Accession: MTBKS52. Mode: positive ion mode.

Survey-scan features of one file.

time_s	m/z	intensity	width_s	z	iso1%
1030	567.550	5.0e1	4	-	-
1030	522.498	5.0e1	4	-	-
1030	637.627	4.8e1	6	-	-
1030	570.588	3.5e1	10	-	-
1030	559.483	3.4e1	7	-	-
1030	597.596	2.9e1	4	-	-
1030	584.614	2.8e1	13	-	-
1030	478.433	1.7e1	3	-	-
1030	414.271	1.4e1	4	-	-
1030	543.559	1.2e1	5	-	-
1031	538.524	6.5e1	15	1	53
1031	588.538	6.4e1	12	-	-
1031	540.538	6.1e1	12	-	-
1031	546.493	4.1e1	14	-	-
1031	702.686	4.0e1	5	-	-
1031	521.466	3.1e1	8	-	-
1031	530.451	2.4e1	7	-	-
1031	421.327	2.0e1	7	-	-
1031	444.333	1.9e1	10	-	-
1031	609.612	5.1e1	4	-	-
1031	553.533	4.7e1	5	-	-
1031	684.616	4.1e1	11	-	-
1031	772.725	2.6e1	7	-	-
1031	733.725	2.2e1	6	-	-
1031	250.175	2.0e1	5	-	-
1032	645.597	5.1e1	14	-	-
1032	669.615	3.9e1	3	-	-
1032	708.707	3.6e1	7	-	-
1032	586.524	3.6e1	8	-	-
1032	532.477	3.0e1	8	-	-
1032	569.586	2.6e1	5	-	-
1032	748.741	2.1e1	5	-	-
1032	504.448	1.6e1	4	-	-
1032	568.564	6.5e1	3	-	-
1032	623.619	5.4e1	5	-	-
1032	102.128	3.3e1	23	-	-
1032	685.642	3.0e1	3	-	-
1032	523.500	2.9e1	3	-	-
1032	712.659	2.9e1	4	-	-
1032	526.412	2.8e1	4	-	-
1032	555.566	2.6e1	18	-	-
1033	635.615	6.5e1	12	-	-
1033	624.622	6.5e1	7	-	-
1033	581.565	6.0e1	9	-	-
1033	548.506	5.4e1	4	-	-
1033	443.325	4.7e1	6	-	-
1033	673.622	4.5e1	6	-	-
1033	584.493	4.4e1	4	-	-
1033	512.501	4.1e1	6	-	-
1033	558.502	3.3e1	5	-	-
1033	730.703	3.3e1	4	-	-
1033	582.587	7.2e1	18	1	54
1033	182.189	7.1e1	12	-	-
1033	630.588	6.6e1	5	-	-
1033	562.532	6.5e1	3	-	-
1033	419.311	5.5e1	9	-	-
1033	551.511	5.0e1	6	-	-
1033	357.262	4.7e1	4	-	-
1033	519.452	2.6e1	11	-	-
1034	593.569	7.0e1	20	-	-
1034	548.515	6.5e1	10	-	-
1034	614.544	5.6e1	10	-	-
1034	534.489	4.4e1	5	-	-
1034	399.308	4.3e1	7	-	-
1034	508.474	3.9e1	11	-	-
1034	570.444	3.5e1	6	-	-
1034	273.173	2.7e1	6	-	-
1034	506.455	2.7e1	8	-	-
1034	368.378	2.5e1	4	-	-
1034	688.651	6.8e1	4	-	-
1034	674.645	5.7e1	20	-	-
1034	589.537	4.9e1	8	-	-
1034	611.618	4.5e1	5	-	-
1034	718.700	4.2e1	8	-	-
1034	484.484	2.1e1	6	-	-
1035	562.518	5.7e1	4	-	-
1035	587.523	4.4e1	9	-	-
1035	419.308	3.9e1	3	-	-
1035	520.477	3.5e1	9	-	-
1035	421.332	3.3e1	4	-	-
1035	217.107	2.9e1	10	-	-
1035	556.449	2.3e1	4	-	-
1035	393.299	1.8e1	5	-	-
1035	410.349	1.6e1	5	-	-
1035	619.584	6.0e1	7	-	-
1035	553.544	4.5e1	6	-	-
1035	103.956	2.8e1	8	-	-
1035	112.090	2.7e1	4	-	-
1036	554.556	5.9e1	7	-	-
1036	577.538	5.5e1	7	-	-
1036	666.646	5.4e1	5	-	-
1036	643.586	4.5e1	3	-	-
1036	597.602	4.1e1	5	-	-
1036	549.504	4.0e1	8	-	-
1036	665.670	3.5e1	5	-	-
1036	698.645	3.3e1	5	-	-
1036	694.700	3.2e1	5	-	-
1036	429.309	2.7e1	2	-	-
1036	102.091	2.7e1	6	-	-
1036	736.741	1.8e1	6	-	-
1036	662.647	7.1e1	3	-	-
1036	605.571	5.8e1	21	-	-
1036	603.544	5.7e1	7	-	-
1036	657.607	3.8e1	7	-	-
1036	677.655	3.5e1	6	-	-
1036	445.307	3.3e1	5	-	-
1036	625.639	2.9e1	4	-	-
1036	758.716	2.3e1	4	-	-
1036	724.687	2.2e1	6	-	-
1036	105.955	1.5e1	7	-	-
1037	551.528	4.8e1	6	-	-
1037	642.580	4.4e1	6	-	-
1037	357.257	4.3e1	8	-	-
1037	413.277	3.7e1	5	-	-
1037	537.497	3.6e1	4	-	-
1037	727.619	1.3e1	4	-	-
1037	565.538	5.9e1	4	-	-
1037	562.529	5.8e1	4	-	-
1037	401.287	4.6e1	8	-	-
1037	599.517	4.2e1	8	-	-
1037	575.520	4.1e1	5	-	-
1037	754.646	3.1e1	3	-	-
1037	669.614	2.8e1	5	-	-
1037	273.166	2.7e1	9	-	-
1038	408.368	2.0e1	4	-	-
1038	701.402	7.0e1	5	1	59
1038	692.680	6.5e1	4	-	-
1038	581.562	5.3e1	5	-	-
1038	339.336	5.1e1	4	-	-
1038	443.333	4.1e1	8	-	-
1038	744.519	3.6e1	3	-	-
1038	619.426	2.4e1	8	-	-
1038	336.308	1.7e1	5	-	-
1039	662.639	6.7e1	4	-	-
1039	623.611	6.0e1	10	-	-
1039	647.598	5.7e1	7	-	-
1039	621.599	5.3e1	7	-	-
1039	522.483	5.0e1	4	-	-
1039	583.576	3.1e1	3	-	-
1039	1348.856	1.9e1	3	-	-
1039	745.725	1.8e1	6	-	-
1039	587.519	4.1e1	7	-	-
1039	535.482	3.1e1	5	-	-
1039	848.632	1.3e1	3	-	-
1039	571.602	1.2e1	4	-	-
1040	589.537	4.4e1	3	-	-
1040	534.495	3.7e1	6	-	-
1040	102.088	2.2e1	4	-	-
1040	697.513	2.0e1	5	-	-
1040	565.545	4.5e1	3	-	-
1040	700.659	4.0e1	6	-	-
1040	357.262	3.8e1	13	-	-
1040	627.555	3.3e1	5	-	-
1040	385.290	3.2e1	7	-	-
1040	419.312	2.9e1	10	-	-
1040	355.283	2.4e1	7	-	-
1040	170.095	1.3e1	7	-	-
1041	664.662	7.1e1	3	-	-
1041	588.539	5.8e1	11	-	-
1041	575.512	4.7e1	3	-	-
1041	413.267	3.7e1	13	-	-
1041	687.640	2.9e1	8	-	-
1041	693.710	2.4e1	5	-	-
1041	762.592	1.3e1	3	-	-
1041	658.605	6.5e1	10	-	-
1041	617.566	5.5e1	5	-	-
1041	629.566	5.1e1	8	-	-
1041	686.653	3.6e1	6	-	-
1041	364.344	1.6e1	4	-	-
1042	552.539	6.2e1	5	-	-
1042	680.679	5.1e1	9	-	-
1042	649.626	5.1e1	5	-	-
1042	572.495	4.3e1	5	-	-
1042	508.465	3.9e1	5	-	-
1042	675.650	3.8e1	7	-	-
1042	546.486	3.8e1	3	-	-
1042	217.102	3.3e1	11	-	-
1042	525.506	3.1e1	5	-	-
1042	559.495	2.9e1	7	-	-
1042	498.501	2.8e1	2	-	-
1042	509.465	2.6e1	8	-	-
1042	528.542	2.5e1	9	-	-
1042	103.958	2.0e1	8	-	-
1042	576.541	6.8e1	11	-	-
1042	512.501	2.9e1	5	-	-
1042	265.966	2.5e1	4	-	-
1042	226.954	2.2e1	7	-	-
1042	575.406	1.8e1	4	-	-
1042	304.977	1.6e1	5	-	-
1043	660.627	7.2e1	5	1	57
1043	616.566	7.2e1	8	-	-
1043	581.569	6.1e1	5	-	-
1043	652.651	5.6e1	4	-	-
1043	537.511	4.4e1	9	-	-
1043	391.287	3.1e1	9	-	-
1043	679.671	3.0e1	5	-	-
1043	585.502	2.6e1	5	-	-
1043	619.577	6.4e1	9	-	-
1043	595.588	6.3e1	6	-	-
1043	534.486	4.8e1	4	-	-
